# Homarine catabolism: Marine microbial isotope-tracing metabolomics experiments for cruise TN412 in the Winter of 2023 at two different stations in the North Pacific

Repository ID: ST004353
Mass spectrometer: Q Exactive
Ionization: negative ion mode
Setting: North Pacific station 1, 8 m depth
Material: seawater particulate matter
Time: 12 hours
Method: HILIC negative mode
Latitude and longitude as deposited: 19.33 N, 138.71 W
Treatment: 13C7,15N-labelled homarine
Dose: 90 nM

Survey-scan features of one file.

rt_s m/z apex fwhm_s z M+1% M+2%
546 121.029 7.1e4 34 - - -
546 190.974 6.9e4 31 - - -
546 85.040 5.7e4 26 - - -
547 76.987 2.7e5 5 - - -
547 151.062 1.4e5 17 - - -
547 93.045 1.1e5 10 - - -
547 139.062 7.3e4 35 - - -
547 135.019 6.9e4 28 - - -
547 187.081 5.9e4 10 - - -
547 135.038 5.8e4 20 - - -
547 149.071 5.7e4 14 - - -
547 126.030 5.4e4 26 - - -
548 198.956 7.8e4 43 - - -
548 97.003 5.4e4 50 - - -
549 137.035 2.0e5 33 - - -
549 134.054 5.6e4 17 - - -
549 170.047 5.5e4 29 - - -
549 123.030 4.9e4 18 - - -
549 226.074 4.8e4 16 - - -
549 322.919 4.8e4 16 - - -
549 112.051 4.7e4 24 - - -
550 66.009 5.6e5 33 - - -
550 95.024 4.5e5 19 - - -
550 61.017 2.9e5 5 - - -
550 134.071 2.7e5 49 - - -
550 111.019 1.9e5 47 - - -
550 98.035 1.4e5 17 - - -
550 139.050 1.1e5 34 - - -
550 132.019 9.9e4 6 - - -
550 115.050 8.0e4 16 - - -
550 95.975 7.2e4 54 - - -
550 119.035 7.1e4 56 - - -
550 229.084 6.2e4 59 - - -
550 172.051 5.7e4 31 - - -
550 160.070 5.7e4 31 - - -
550 223.074 5.4e4 8 - - -
550 80.024 5.3e4 11 - - -
551 151.070 5.5e4 22 - - -
552 134.981 8.0e4 48 - - -
552 203.057 5.1e4 22 - - -
553 80.964 4.9e5 102 - - -
553 137.054 6.8e4 38 - - -
553 146.046 6.5e4 29 - - -
553 241.084 6.3e4 38 - - -
553 185.046 5.7e4 8 - - -
553 182.047 5.4e4 15 - - -
553 158.054 4.8e4 11 - - -
553 252.100 4.7e4 8 - - -
554 256.236 4.8e4 10 - - -
556 268.071 6.4e4 42 - - -
557 253.093 1.2e5 11 - - -
557 172.976 1.0e5 47 - - -
557 172.957 9.2e4 41 - - -
557 116.071 6.8e4 15 - - -
557 103.998 6.0e4 7 - - -
558 132.983 2.5e5 50 - - -
558 61.036 8.3e4 9 - - -
560 206.046 5.0e4 16 - - -
560 240.089 4.8e4 13 - - -
561 238.949 7.6e4 41 - - -
561 134.960 7.1e4 16 - - -
562 125.071 6.1e4 37 - - -
563 256.947 5.0e4 38 - - -
564 162.030 4.9e4 35 - - -
564 165.894 4.7e4 4 - - -
564 151.025 5.6e4 9 - - -
564 129.091 5.1e4 13 - - -
565 212.132 6.2e4 109 - - -
566 96.976 1.0e5 116 - - -
566 72.992 7.8e4 16 - - -
566 147.056 6.4e4 88 - - -
566 217.084 4.8e4 11 - - -
568 147.030 8.7e4 7 - - -
568 199.062 7.0e4 43 - - -
568 115.014 5.9e4 5 - - -
568 96.044 4.6e4 14 - - -
569 187.062 2.3e5 28 - - -
569 184.062 1.8e5 9 - - -
569 201.078 1.6e5 19 - - -
569 150.030 1.1e5 47 - - -
569 211.073 8.7e4 14 - - -
569 76.003 7.2e4 5 - - -
569 61.005 6.7e4 6 - - -
569 178.073 6.3e4 8 - - -
569 180.077 6.1e4 61 - - -
569 160.070 5.7e4 8 - - -
569 218.105 5.2e4 11 - - -
570 146.071 3.4e5 9 - - -
570 144.056 3.2e5 228 - - -
570 119.024 2.4e5 9 - - -
570 119.060 1.8e5 69 - - -
570 135.055 1.8e5 10 - - -
570 108.039 1.8e5 19 - - -
570 156.056 1.5e5 20 - - -
570 117.020 1.4e5 15 - - -
570 191.093 1.2e5 21 - - -
570 176.082 9.1e4 8 - - -
570 182.047 8.4e4 8 - - -
570 172.070 7.5e4 21 - - -
570 227.105 6.6e4 10 - - -
570 135.019 6.3e4 13 - - -
570 184.007 5.6e4 8 - - -
570 197.083 4.9e4 5 - - -
571 158.046 2.1e5 7 - - -
571 107.037 1.9e5 5 - - -
571 146.054 1.2e5 7 - - -
571 141.001 1.2e5 49 - - -
571 179.057 1.0e5 27 - - -
571 286.731 9.1e4 20 - - -
571 61.027 8.7e4 26 - - -
571 255.100 8.5e4 21 - - -
571 230.105 8.3e4 12 - - -
571 122.054 8.3e4 7 - - -
571 158.035 7.7e4 16 - - -
571 257.116 6.8e4 7 - - -
571 170.046 6.4e4 16 - - -
571 226.073 4.7e4 5 - - -
572 61.017 1.6e5 15 - - -
573 178.843 1.8e5 27 - - -
573 117.091 6.6e4 12 - - -
573 85.040 5.5e4 7 - - -
574 61.115 2.6e5 5 - - -
574 160.842 2.4e5 20 - - -
574 267.735 1.4e5 17 - - -
574 261.742 1.3e5 16 - - -
574 158.844 1.2e5 19 - - -
575 263.740 3.9e5 16 - - -
575 93.033 2.3e5 58 - - -
575 301.683 8.0e4 30 - - -
575 265.922 7.9e4 12 - - -
575 138.906 7.0e4 24 - - -
575 180.841 1.6e5 24 - - -
575 78.905 7.5e4 16 - - -
575 254.882 7.2e4 28 - - -
575 72.008 6.5e4 5 - - -
576 155.001 1.8e5 9 - - -
576 214.081 1.8e5 21 - - -
576 258.814 1.5e5 20 - - -
576 346.708 8.1e4 15 - - -
576 120.908 7.3e4 10 - - -
577 140.046 1.5e5 5 - - -
577 162.840 1.5e5 17 - - -
577 348.707 9.0e4 9 - - -
577 61.027 8.6e4 18 - - -
577 284.733 7.9e4 20 - - -
577 240.992 6.7e4 8 - - -
577 136.909 6.0e4 15 - - -
578 61.001 4.9e5 75 - - -
578 108.019 3.5e5 20 - - -
578 160.062 2.1e5 7 - - -
578 104.024 2.1e5 5 - - -
578 74.024 2.0e5 120 - - -
578 110.043 1.8e5 15 - - -
578 174.067 1.6e5 10 - - -
578 115.029 1.2e5 20 - - -
578 94.004 1.2e5 9 - - -
578 155.035 1.1e5 29 - - -
578 132.019 1.1e5 9 - - -
578 93.045 1.1e5 13 - - -
578 202.820 8.4e4 13 - - -
578 243.100 8.1e4 43 - - -
578 200.057 8.1e4 17 - - -
578 238.993 7.7e4 10 - - -
578 324.725 7.4e4 8 - - -
579 205.073 7.8e4 6 - - -
579 256.816 6.6e4 13 - - -
580 200.822 1.4e5 17 - - -
580 322.727 1.2e5 14 - - -
580 198.824 1.1e5 15 - - -
581 373.607 2.5e5 7 - - -
581 304.729 1.1e5 12 - - -
581 320.729 1.1e5 15 - - -
581 302.731 1.0e5 13 - - -
581 61.998 1.0e5 14 - - -
582 296.687 3.6e5 8 - - -
582 294.689 3.5e5 6 - - -
582 375.605 2.9e5 6 - - -
582 377.603 1.9e5 8 - - -
582 298.686 1.7e5 17 - - -
582 268.732 1.4e5 14 - - -
582 101.060 1.4e5 59 - - -
582 292.691 1.1e5 9 - - -
582 80.902 1.1e5 15 - - -
582 252.884 8.2e4 27 - - -
582 260.811 7.6e4 20 - - -
583 96.911 7.4e4 39 - - -
583 121.028 7.0e4 17 - - -
583 78.931 5.9e4 8 - - -
584 133.040 2.3e5 5 - - -
584 210.078 1.8e5 12 - - -
584 228.089 1.1e5 17 - - -
584 120.019 1.1e5 79 - - -
584 237.089 1.1e5 26 - - -
584 178.061 1.0e5 30 - - -
584 147.030 9.7e4 23 - - -
584 242.104 8.1e4 32 - - -
584 114.055 5.6e4 12 - - -
584 141.922 5.3e4 9 - - -
585 93.008 3.6e5 9 - - -
585 121.040 3.3e5 50 - - -
585 116.024 3.0e5 5 - - -
585 164.046 1.6e5 21 - - -
585 107.037 1.4e5 9 - - -
585 142.040 1.3e5 29 - - -
585 76.003 1.2e5 10 - - -
585 188.057 1.2e5 25 - - -
585 172.070 9.2e4 18 - - -
585 239.105 9.0e4 17 - - -
585 135.019 8.7e4 6 - - -
585 230.105 8.4e4 49 - - -
585 80.929 7.0e4 9 - - -
585 84.008 9.2e4 45 - - -
586 196.897 5.2e4 11 - - -
587 303.681 1.2e5 35 - - -
587 63.999 7.8e4 41 - - -
587 73.016 7.4e4 12 - - -
588 76.987 3.1e5 4 - - -
588 132.039 6.1e4 14 - - -
589 133.059 1.6e5 6 - - -
589 131.043 6.4e4 23 - - -
589 227.105 5.9e4 47 - - -
589 108.032 4.8e4 12 - - -
589 118.004 4.6e4 10 - - -
590 61.017 3.1e5 8 - - -
590 122.071 8.5e4 27 - - -
590 255.100 6.0e4 24 - - -
590 148.070 5.8e4 26 - - -
592 95.979 1.5e5 166 - - -
593 304.680 5.1e4 9 - - -
594 72.008 6.9e4 47 - - -
595 190.974 1.4e5 23 - - -
595 226.054 1.1e5 28 - - -
595 169.098 7.0e4 30 - - -
596 268.071 5.8e4 21 - - -
597 111.019 2.0e5 7 - - -
597 164.065 5.2e4 10 - - -
598 61.115 1.6e5 29 - - -
598 117.091 7.4e4 21 - - -
599 322.919 4.9e4 15 - - -
599 134.981 1.1e5 32 - - -
599 134.960 7.3e4 29 - - -
599 241.084 6.6e4 43 - - -
599 220.084 5.7e4 7 - - -
599 246.930 4.7e4 14 - - -
600 214.080 1.7e5 63 - - -
600 198.956 7.2e4 22 - - -
601 172.976 1.2e5 20 - - -
601 238.949 8.7e4 18 - - -
601 192.972 6.1e4 20 - - -
601 174.974 6.0e4 13 - - -
601 191.975 5.2e4 24 - - -
602 90.970 2.4e5 90 - - -
602 140.965 2.1e5 24 - - -
602 169.051 1.2e5 11 - - -
602 199.062 9.3e4 10 - - -
602 229.084 8.5e4 17 - - -
602 224.094 6.9e4 18 - - -
602 182.047 5.9e4 29 - - -
602 80.011 5.8e4 18 - - -
602 251.105 5.7e4 12 - - -
602 172.051 5.6e4 47 - - -
602 190.062 5.5e4 23 - - -
602 97.003 5.5e4 18 - - -
602 134.059 4.9e4 11 - - -
603 61.017 2.4e5 5 - - -
603 61.017 1.6e5 9 - - -
603 99.055 5.2e4 26 - - -
604 112.050 5.6e4 17 - - -
604 116.927 5.2e4 22 - - -
604 96.044 5.1e4 21 - - -
604 215.010 4.8e4 19 - - -
604 283.637 4.7e4 41 - - -
605 107.024 4.1e5 94 - - -
605 97.040 2.7e5 45 - - -
605 173.046 1.9e5 10 - - -
605 180.957 1.5e5 17 - - -
605 148.062 1.1e5 17 - - -
605 133.984 1.1e5 37 - - -
605 119.035 8.3e4 7 - - -
605 125.071 7.7e4 21 - - -
605 205.073 7.3e4 15 - - -
605 149.082 6.6e4 20 - - -
605 215.093 6.6e4 14 - - -
605 219.088 6.3e4 7 - - -
605 147.056 6.3e4 27 - - -
605 141.066 6.3e4 31 - - -
605 201.089 6.2e4 34 - - -
605 218.105 5.9e4 26 - - -
605 168.077 5.7e4 6 - - -
605 64.018 5.5e4 18 - - -
605 85.040 5.4e4 28 - - -
605 139.062 5.2e4 11 - - -
605 100.003 5.2e4 20 - - -
605 218.068 5.1e4 13 - - -
605 178.073 5.1e4 19 - - -
605 134.054 5.0e4 22 - - -
605 162.030 4.9e4 20 - - -
606 110.035 5.3e5 41 - - -
606 125.035 2.0e5 43 - - -
606 133.040 1.8e5 20 - - -
606 135.030 1.3e5 21 - - -
606 151.050 6.9e4 42 - - -
606 137.054 6.8e4 31 - - -
606 256.947 5.1e4 20 - - -
606 137.071 4.8e4 14 - - -
607 253.093 1.5e5 8 - - -
607 211.074 7.6e4 31 - - -
607 164.057 6.2e4 7 - - -
607 232.084 5.6e4 8 - - -
607 95.975 5.2e4 15 - - -
607 207.088 5.1e4 19 - - -
607 217.084 4.8e4 17 - - -
608 132.983 3.5e5 30 - - -
608 115.050 4.8e4 23 - - -
609 123.067 7.7e4 17 - - -
609 176.057 6.5e4 43 - - -
610 199.073 8.9e4 17 - - -
610 76.987 2.3e5 5 - - -
610 164.065 5.7e4 21 - - -
612 151.070 5.8e4 40 - - -
612 61.027 5.4e4 8 - - -
612 131.061 5.4e4 21 - - -
613 193.073 8.7e4 19 - - -
613 237.089 7.2e4 29 - - -
613 180.077 6.1e4 25 - - -
613 119.043 4.9e4 17 - - -
613 122.054 4.7e4 36 - - -
614 96.969 4.7e5 6 - - -
614 87.044 1.9e5 49 - - -
614 123.019 1.1e5 59 - - -
614 138.030 1.1e5 33 - - -
614 191.057 8.9e4 31 - - -
614 110.024 6.1e4 22 - - -
614 190.942 5.3e4 6 - - -
615 90.009 4.2e5 17 - - -
615 135.019 5.9e4 27 - - -
615 154.061 5.3e4 32 - - -
615 116.034 4.6e4 17 - - -
616 98.024 2.6e5 36 - - -
616 152.046 1.5e5 29 - - -
616 166.061 1.2e5 41 - - -
616 187.097 1.1e5 10 - - -
616 94.040 1.0e5 7 - - -
616 159.030 8.4e4 34 - - -
616 176.046 6.0e4 24 - - -
616 185.046 5.0e4 25 - - -
616 232.084 5.0e4 19 - - -
616 160.070 5.0e4 37 - - -
616 115.039 4.7e4 33 - - -
617 199.805 4.8e5 4 - - -
617 140.965 2.5e5 3 - - -
617 109.051 6.5e4 20 - - -
617 61.006 5.0e4 8 - - -
617 126.030 4.9e4 30 - - -
618 92.927 5.3e5 7 - - -
618 84.019 1.9e5 17 - - -
618 139.050 1.3e5 30 - - -
618 150.950 8.6e4 17 - - -
618 61.027 8.0e4 10 - - -
618 223.073 6.5e4 20 - - -
618 152.947 6.3e4 8 - - -
618 108.044 5.4e4 31 - - -
619 93.033 1.6e5 21 - - -
619 121.029 7.9e4 11 - - -
619 215.033 7.3e4 13 - - -
619 138.019 6.6e4 41 - - -
619 128.034 5.1e4 25 - - -
620 61.001 2.7e5 22 - - -
620 132.867 6.8e4 45 - - -
621 138.874 2.5e5 16 - - -
621 136.877 2.2e5 16 - - -
621 244.083 1.4e5 13 - - -
621 182.929 6.0e4 17 - - -
622 110.925 3.5e5 7 - - -
622 94.913 6.1e4 8 - - -
623 140.872 6.7e4 17 - - -
623 162.842 5.2e4 19 - - -
624 76.990 1.7e5 5 - - -
625 92.959 3.1e5 13 - - -
625 134.894 2.5e5 45 - - -
625 155.001 2.2e5 28 - - -
625 214.081 1.1e5 9 - - -
626 212.940 5.4e4 8 - - -
627 199.805 4.3e5 4 - - -
627 164.835 3.1e5 6 - - -
627 61.036 6.2e4 25 - - -
627 209.060 4.7e4 7 - - -
628 172.841 1.3e5 15 - - -
628 61.017 6.8e4 6 - - -
628 170.881 4.6e4 14 - - -
629 208.934 9.9e4 28 - - -
630 174.839 1.9e5 16 - - -
630 136.891 8.3e4 29 - - -
631 176.836 1.1e5 18 - - -
631 174.025 4.8e4 40 - - -
633 133.886 3.3e5 7 - - -
633 188.879 1.5e5 27 - - -
633 208.843 1.2e5 17 - - -
633 204.848 1.0e5 18 - - -
633 227.810 6.7e4 16 - - -
